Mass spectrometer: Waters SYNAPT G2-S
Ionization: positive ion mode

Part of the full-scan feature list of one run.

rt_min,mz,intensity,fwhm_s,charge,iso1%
0.17,383.3293,7.5e2,7,-,-
0.21,151.0072,7.6e2,11,-,-
0.21,282.2789,7.2e2,7,-,-
0.21,334.9142,6.3e2,9,-,-
0.23,421.2643,8.7e2,9,-,-
0.24,717.5645,6.6e2,6,-,-
0.24,199.9962,6.5e2,4,-,-
0.24,249.1825,5.5e2,10,-,-
0.26,140.9166,9.3e2,10,-,-
0.26,323.1561,9.0e2,10,-,-
0.26,603.5325,8.1e2,10,-,-
0.26,667.6412,6.7e2,10,-,-
0.26,166.9401,6.1e2,6,-,-
0.26,250.9272,6.0e2,11,-,-
0.26,661.5359,5.2e2,9,-,-
0.28,367.3341,9.1e2,4,-,-
0.28,141.0058,7.7e2,8,-,-
0.29,645.5026,1.2e3,5,-,-
0.29,150.1124,8.3e2,12,-,-
0.29,577.5153,7.5e2,11,-,-
0.29,141.0709,6.0e2,12,-,-
0.31,551.6295,1.1e3,9,-,-
0.31,88.9813,8.2e2,7,-,-
0.33,522.5962,1.1e3,15,-,-
0.36,307.0960,3.4e3,8,-,-
0.36,399.1217,1.8e3,11,-,-
0.38,95.9532,1.8e3,12,-,-
0.38,146.9738,1.7e3,16,-,-
0.38,92.9004,1.4e3,10,-,-
0.38,154.9901,1.4e3,9,-,-
0.38,427.1162,1.3e3,11,-,-
0.38,245.2260,1.0e3,10,-,-
0.38,172.9563,9.5e2,8,-,-
0.40,373.0506,7.7e4,12,1,22
0.40,113.9636,6.1e4,12,1,5
0.40,96.9608,9.9e3,14,-,-
0.40,122.9640,8.8e3,12,-,-
0.40,675.2583,8.5e3,9,1,32
0.40,230.8893,8.4e3,9,-,-
0.40,98.9612,8.1e3,13,-,-
